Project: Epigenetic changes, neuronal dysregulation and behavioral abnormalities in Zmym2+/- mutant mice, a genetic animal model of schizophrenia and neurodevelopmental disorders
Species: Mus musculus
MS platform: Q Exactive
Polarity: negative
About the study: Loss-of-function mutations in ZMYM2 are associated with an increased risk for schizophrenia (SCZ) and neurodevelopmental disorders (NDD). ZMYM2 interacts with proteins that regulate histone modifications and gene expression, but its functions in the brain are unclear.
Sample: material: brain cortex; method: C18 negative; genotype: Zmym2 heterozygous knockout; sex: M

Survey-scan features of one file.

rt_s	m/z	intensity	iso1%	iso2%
55	341.003	8.3e5	-	-
55	248.956	8.0e5	-	-
55	397.038	7.6e5	-	-
55	426.908	7.5e5	-	-
55	511.022	6.7e5	-	-
55	183.886	6.7e5	-	-
55	688.875	6.1e5	-	-
55	92.227	6.0e5	-	-
55	353.004	5.6e5	-	-
55	590.899	4.9e5	-	-
55	643.612	4.8e5	-	-
55	445.016	1.9e6	-	-
55	298.993	1.4e6	-	-
55	302.533	1.3e6	-	-
55	672.910	1.3e6	-	-
55	212.971	1.1e6	-	-
55	328.931	1.1e6	-	-
55	242.981	1.0e6	-	-
55	519.837	7.9e5	-	-
55	544.923	6.6e5	-	-
55	421.038	5.9e5	-	-
55	239.016	5.5e5	-	-
55	608.999	5.3e5	-	-
55	275.017	5.0e5	-	-
55	185.012	4.9e5	-	-
55	83.013	4.6e5	-	-
55	439.049	4.2e5	-	-
55	208.976	2.9e6	-	-
55	110.985	2.8e6	-	-
55	548.978	1.4e6	-	-
55	446.947	1.2e6	-	-
55	148.033	9.3e5	-	-
55	458.946	8.7e5	-	-
55	371.014	7.6e5	-	-
55	320.977	7.4e5	-	-
55	646.955	6.7e5	-	-
55	388.878	6.7e5	-	-
55	121.925	5.4e5	-	-
55	435.829	5.0e5	-	-
55	304.982	3.8e5	-	-
56	152.995	2.7e6	-	-
56	184.985	2.5e6	-	-
56	386.926	2.4e6	-	-
56	526.823	1.8e6	-	-
56	484.903	1.4e6	-	-
56	333.049	1.2e6	-	-
56	510.858	1.1e6	-	-
56	164.986	8.0e5	-	-
56	624.799	6.5e5	-	-
56	330.870	6.4e5	-	-
56	287.051	5.3e5	-	-
56	178.965	1.4e6	-	-
56	250.950	1.4e6	-	-
56	296.977	6.2e5	-	-
56	598.844	6.2e5	-	-
56	132.946	2.3e6	-	-
56	166.965	1.3e6	-	-
56	206.960	5.4e5	-	-
56	80.965	4.8e5	-	-
56	294.988	4.7e5	-	-
56	532.840	4.1e5	-	-
57	288.949	2.6e6	-	-
57	236.971	2.5e6	-	-
57	222.955	1.8e6	-	-
57	135.894	9.8e5	-	-
57	94.981	9.5e5	-	-
57	348.970	8.3e5	-	-
57	186.970	6.9e5	-	-
57	197.979	6.8e5	-	-
57	126.987	5.7e5	-	-
57	106.981	4.5e5	-	-
57	190.965	7.1e5	-	-
57	250.859	5.7e5	-	-
57	316.980	4.7e5	-	-
57	505.917	4.0e5	-	-
57	268.870	3.9e5	-	-
57	286.971	3.9e5	-	-
57	381.811	3.7e5	-	-
57	312.859	3.5e5	-	-
57	207.014	1.6e6	-	-
57	240.965	1.1e6	-	-
57	206.869	4.6e5	-	-
57	144.869	4.6e5	-	-
57	249.873	4.3e5	-	-
57	247.857	3.4e5	-	-
57	208.866	3.2e5	-	-
57	154.928	1.8e6	-	-
57	92.928	8.7e5	-	-
57	125.873	6.9e5	-	-
57	456.052	6.6e5	-	-
57	156.925	6.5e5	-	-
57	94.925	5.6e5	-	-
57	336.887	5.4e5	-	-
57	146.867	3.8e5	-	-
58	407.941	5.6e5	-	-
58	127.870	4.5e5	-	-
58	588.073	3.6e5	-	-
58	122.894	3.2e5	-	-
58	221.834	3.0e5	-	-
58	231.999	1.2e6	-	-
58	247.964	6.0e5	-	-
58	309.964	6.0e5	-	-
58	80.916	5.9e5	-	-
58	186.865	3.7e5	-	-
58	426.041	3.1e5	-	-
58	279.038	2.3e6	13	31
58	391.976	1.3e6	-	-
58	341.039	1.1e6	-	-
58	366.020	1.1e6	-	-
58	216.919	7.3e5	-	-
58	413.959	6.6e5	-	-
58	166.975	6.4e5	-	-
58	315.981	5.7e5	-	-
58	78.918	5.3e5	-	-
58	604.068	3.9e5	-	-
58	233.996	3.8e5	-	-
58	288.940	3.1e5	-	-
58	243.062	1.3e6	8	-
58	485.013	7.8e5	20	-
58	279.907	6.0e5	-	-
58	380.061	5.4e5	-	-
58	336.878	5.2e5	-	-
58	582.988	4.2e5	-	-
58	178.884	3.3e5	-	-
59	282.084	1.1e6	10	-
59	491.030	9.2e5	23	-
59	298.905	4.2e5	-	-
59	726.032	3.6e5	-	-
59	422.906	3.2e5	-	-
59	162.839	3.0e5	-	-
59	166.018	2.4e6	-	-
59	199.805	2.2e6	-	-
59	303.049	1.7e6	9	33
59	272.008	6.4e5	-	-
59	387.045	4.7e5	-	-
59	334.882	4.6e5	-	-
59	216.909	4.6e5	-	-
59	287.994	4.1e5	-	-
59	130.998	3.7e5	-	-
59	154.975	3.6e5	-	-
59	160.842	3.6e5	-	-
59	201.802	3.5e5	-	-
59	407.930	3.5e5	-	-
59	660.059	3.0e5	-	-
59	365.050	2.8e6	10	-
59	562.082	1.6e6	22	-
59	112.040	1.2e6	-	-
59	175.037	1.1e6	-	-
59	633.129	1.1e6	25	-
59	310.968	1.0e6	-	-
59	310.978	9.2e5	-	-
59	568.100	8.2e5	-	-
59	360.970	5.4e5	-	-
59	365.040	5.3e5	-	-
59	405.028	4.9e5	-	-
59	439.884	3.6e5	-	-
59	579.061	3.3e5	-	-
59	280.939	3.1e5	-	-
59	648.140	3.0e5	-	-
59	268.070	3.0e5	-	-
59	418.978	1.6e6	13	-
59	273.966	1.5e6	14	-
59	286.018	7.8e5	-	-
59	341.907	7.1e5	-	-
59	289.067	7.0e5	-	-
59	316.947	6.6e5	-	-
59	442.121	5.9e5	-	-
59	393.052	5.3e5	-	-
59	271.057	5.0e5	-	-
59	435.957	3.5e5	31	-
59	413.947	3.2e5	-	-
60	90.027	2.3e6	-	-
60	196.022	9.9e5	-	-
60	401.999	6.0e5	-	-
60	464.102	4.6e5	-	-
60	387.033	3.8e5	-	-
60	410.031	3.1e5	-	-
60	535.153	3.1e5	-	-
60	238.891	3.0e5	-	-
60	401.050	2.4e6	13	-
60	129.038	1.6e6	-	-
60	423.031	5.8e5	-	-
60	163.024	4.0e5	-	-
60	242.991	3.1e5	-	-
60	401.060	2.0e6	17	-
60	500.112	1.4e6	19	-
60	145.014	1.4e6	-	-
60	286.054	1.1e6	10	-
60	396.115	7.9e5	-	-
60	517.092	6.8e5	-	-
60	187.041	6.6e5	-	-
60	178.018	5.7e5	-	-
60	548.020	5.3e5	-	-
60	473.080	3.8e5	-	-
60	521.018	3.2e5	-	-
60	75.008	3.1e5	-	-
61	342.044	1.2e6	-	-
61	516.077	5.3e5	-	-
61	224.023	4.9e5	-	-
61	522.094	4.7e5	-	-
